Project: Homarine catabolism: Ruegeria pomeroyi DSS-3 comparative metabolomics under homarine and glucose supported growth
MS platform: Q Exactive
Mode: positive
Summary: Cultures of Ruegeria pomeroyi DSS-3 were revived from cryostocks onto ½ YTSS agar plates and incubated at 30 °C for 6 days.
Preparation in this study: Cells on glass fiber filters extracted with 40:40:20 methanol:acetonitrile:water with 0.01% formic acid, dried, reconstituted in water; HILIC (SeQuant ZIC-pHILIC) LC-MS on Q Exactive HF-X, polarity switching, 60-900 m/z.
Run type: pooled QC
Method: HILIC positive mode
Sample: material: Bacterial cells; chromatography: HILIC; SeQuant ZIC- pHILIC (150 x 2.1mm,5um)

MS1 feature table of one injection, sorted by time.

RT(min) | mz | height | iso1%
1.31 | 85.077 | 6.4e4 | -
1.31 | 504.242 | 4.6e4 | -
1.31 | 574.414 | 4.4e4 | -
1.31 | 560.426 | 4.1e4 | -
1.31 | 226.159 | 4.0e4 | -
1.31 | 410.252 | 3.6e4 | -
1.31 | 440.227 | 3.5e4 | -
1.32 | 516.373 | 5.5e4 | -
1.32 | 586.415 | 4.9e4 | -
1.32 | 106.053 | 4.5e4 | -
1.32 | 442.300 | 4.2e4 | -
1.32 | 95.086 | 2.9e4 | -
1.32 | 278.185 | 5.6e4 | -
1.32 | 343.295 | 3.0e4 | -
1.32 | 333.169 | 1.9e4 | -
1.33 | 123.092 | 1.1e5 | -
1.33 | 374.271 | 3.9e4 | -
1.33 | 133.076 | 2.2e4 | -
1.33 | 394.220 | 3.2e4 | -
1.33 | 398.300 | 5.1e4 | -
1.33 | 324.217 | 3.2e4 | -
1.33 | 564.316 | 3.1e4 | -
1.33 | 283.169 | 3.1e4 | -
1.33 | 110.072 | 1.9e4 | -
1.34 | 432.237 | 1.3e5 | -
1.34 | 410.275 | 1.1e5 | -
1.34 | 425.310 | 7.5e4 | -
1.34 | 402.265 | 6.6e4 | -
1.34 | 64.016 | 5.8e4 | -
1.34 | 454.254 | 5.6e4 | -
1.34 | 571.831 | 5.3e4 | -
1.34 | 439.308 | 5.2e4 | -
1.34 | 471.335 | 4.9e4 | -
1.34 | 440.286 | 4.5e4 | -
1.34 | 448.270 | 3.8e4 | -
1.34 | 440.227 | 3.6e4 | -
1.34 | 124.087 | 3.6e4 | -
1.34 | 451.236 | 3.2e4 | -
1.34 | 109.076 | 2.3e4 | -
1.34 | 158.154 | 2.2e4 | -
1.34 | 66.034 | 2.0e4 | -
1.34 | 504.334 | 5.2e4 | -
1.34 | 502.358 | 3.5e4 | -
1.34 | 406.208 | 3.5e4 | -
1.34 | 382.221 | 3.3e4 | -
1.34 | 151.096 | 3.1e4 | -
1.34 | 584.325 | 2.6e4 | -
1.34 | 67.042 | 2.6e4 | -
1.35 | 454.301 | 8.2e4 | -
1.35 | 227.200 | 2.9e4 | -
1.35 | 472.312 | 2.8e4 | -
1.35 | 360.253 | 2.6e4 | -
1.35 | 587.309 | 9.7e4 | -
1.35 | 448.307 | 8.4e4 | -
1.35 | 473.264 | 7.6e4 | 35
1.35 | 572.329 | 3.6e4 | -
1.35 | 421.226 | 3.6e4 | -
1.35 | 255.195 | 2.9e4 | -
1.35 | 542.242 | 2.5e4 | -
1.35 | 133.063 | 2.5e4 | -
1.35 | 530.354 | 2.4e4 | -
1.35 | 61.040 | 1.2e5 | -
1.35 | 243.684 | 1.1e5 | -
1.35 | 424.326 | 7.6e4 | -
1.35 | 404.281 | 6.5e4 | -
1.35 | 169.086 | 4.4e4 | -
1.35 | 494.259 | 3.4e4 | -
1.35 | 454.191 | 3.4e4 | -
1.35 | 394.257 | 3.2e4 | -
1.35 | 265.196 | 3.0e4 | -
1.35 | 450.286 | 2.9e4 | -
1.36 | 444.222 | 6.6e4 | -
1.36 | 60.058 | 5.5e4 | -
1.36 | 413.293 | 4.3e4 | -
1.36 | 486.328 | 3.3e4 | -
1.36 | 546.384 | 3.3e4 | -
1.36 | 380.205 | 3.1e4 | -
1.36 | 97.040 | 2.8e4 | -
1.36 | 226.180 | 2.6e4 | -
1.36 | 375.165 | 5.1e4 | -
1.36 | 367.252 | 4.8e4 | -
1.36 | 486.364 | 4.2e4 | -
1.36 | 333.205 | 4.0e4 | -
1.36 | 358.238 | 3.1e4 | -
1.36 | 253.180 | 3.0e4 | -
1.36 | 492.243 | 2.9e4 | -
1.36 | 151.131 | 2.6e4 | -
1.36 | 232.119 | 2.1e4 | -
1.37 | 225.207 | 8.8e4 | -
1.37 | 285.184 | 7.3e4 | -
1.37 | 415.120 | 4.0e4 | -
1.37 | 148.112 | 3.1e4 | -
1.37 | 191.111 | 3.1e4 | -
1.37 | 396.395 | 2.8e4 | -
1.37 | 112.087 | 2.7e4 | -
1.37 | 137.107 | 2.4e4 | -
1.37 | 352.211 | 6.9e4 | -
1.37 | 97.076 | 3.8e4 | -
1.37 | 600.284 | 3.2e4 | -
1.37 | 624.313 | 2.8e4 | -
1.37 | 104.037 | 2.7e4 | -
1.37 | 420.223 | 1.3e5 | -
1.37 | 226.982 | 4.1e4 | -
1.37 | 472.348 | 4.0e4 | -
1.37 | 460.253 | 3.5e4 | -
1.37 | 352.246 | 3.2e4 | -
1.37 | 582.275 | 3.2e4 | -
1.37 | 286.237 | 2.9e4 | -
1.38 | 81.045 | 1.0e5 | -
1.38 | 332.222 | 6.3e4 | -
1.38 | 251.200 | 3.0e4 | -
1.38 | 247.165 | 2.7e4 | -
1.38 | 97.065 | 2.4e4 | -
1.38 | 265.179 | 2.3e4 | -
1.38 | 103.087 | 2.9e4 | -
1.38 | 101.060 | 2.8e4 | -
1.38 | 312.217 | 2.2e4 | -
1.39 | 434.221 | 6.6e4 | -
1.39 | 368.301 | 4.4e4 | -
1.39 | 340.211 | 3.2e4 | -
1.39 | 275.200 | 3.2e4 | -
1.39 | 113.071 | 3.1e4 | -
1.39 | 630.296 | 4.2e4 | -
1.39 | 212.143 | 3.8e4 | -
1.39 | 492.322 | 3.3e4 | -
1.39 | 517.293 | 2.9e4 | -
1.39 | 470.223 | 6.4e4 | -
1.39 | 418.260 | 4.4e4 | -
1.39 | 360.217 | 3.5e4 | -
1.39 | 250.988 | 2.5e4 | -
1.40 | 346.239 | 4.6e4 | -
1.40 | 305.174 | 4.3e4 | -
1.40 | 198.149 | 3.9e4 | -
1.40 | 404.244 | 3.9e4 | -
1.40 | 374.233 | 3.3e4 | -
1.40 | 316.190 | 3.3e4 | -
1.40 | 353.236 | 2.6e4 | -
1.40 | 97.076 | 2.4e4 | -
1.40 | 152.047 | 2.4e4 | -
1.40 | 382.170 | 1.0e5 | -
1.40 | 376.247 | 3.9e4 | -
1.40 | 376.232 | 3.8e4 | -
1.40 | 303.159 | 3.7e4 | -
1.40 | 307.154 | 3.7e4 | -
1.40 | 316.227 | 3.3e4 | -
1.40 | 334.236 | 3.1e4 | -
1.40 | 347.242 | 2.6e4 | -
1.40 | 198.128 | 2.3e4 | -
1.40 | 387.179 | 2.3e4 | -
1.41 | 426.197 | 1.2e5 | -
1.41 | 228.069 | 4.0e4 | -
1.41 | 288.289 | 3.2e4 | -
1.41 | 150.027 | 2.6e4 | -
1.41 | 259.133 | 2.5e4 | -
1.41 | 456.317 | 1.0e5 | -
1.41 | 366.284 | 8.9e4 | -
1.41 | 330.207 | 6.7e4 | -
1.41 | 390.265 | 6.5e4 | -
1.41 | 275.127 | 5.7e4 | -
1.41 | 322.201 | 5.2e4 | -
1.41 | 334.201 | 4.6e4 | -
1.41 | 369.267 | 4.6e4 | -
1.41 | 307.190 | 4.5e4 | -
1.41 | 192.175 | 3.8e4 | -
1.41 | 208.169 | 3.6e4 | -
1.41 | 555.312 | 3.2e4 | -
1.41 | 255.195 | 2.8e4 | -
1.41 | 107.086 | 2.5e4 | -
1.41 | 340.259 | 6.3e4 | -
1.41 | 331.190 | 5.2e4 | -
1.41 | 319.190 | 4.8e4 | -
1.41 | 381.267 | 4.6e4 | -
1.41 | 269.211 | 4.3e4 | -
1.41 | 404.206 | 4.1e4 | -
1.41 | 324.218 | 3.2e4 | -
1.41 | 328.248 | 2.4e4 | -
1.42 | 95.024 | 1.2e5 | -
1.42 | 589.288 | 5.2e4 | -
1.42 | 279.195 | 3.3e4 | -
1.42 | 424.217 | 3.1e4 | -
1.42 | 342.227 | 3.0e4 | -
1.42 | 226.180 | 2.6e4 | -
1.42 | 410.202 | 9.9e4 | -
1.42 | 318.206 | 4.7e4 | -
1.42 | 322.237 | 4.5e4 | -
1.42 | 292.190 | 4.4e4 | -
1.42 | 532.369 | 3.9e4 | -
1.42 | 536.164 | 3.1e4 | -
1.42 | 290.268 | 2.7e4 | -
1.43 | 366.176 | 1.1e5 | -
1.43 | 339.148 | 9.6e4 | -
1.43 | 380.191 | 8.6e4 | -
1.43 | 348.216 | 7.4e4 | -
1.43 | 308.134 | 5.6e4 | -
1.43 | 471.262 | 5.2e4 | -
1.43 | 327.159 | 4.5e4 | -
1.43 | 351.237 | 4.3e4 | -
1.43 | 368.243 | 4.1e4 | -
1.43 | 125.107 | 4.1e4 | -
1.43 | 433.241 | 3.9e4 | -
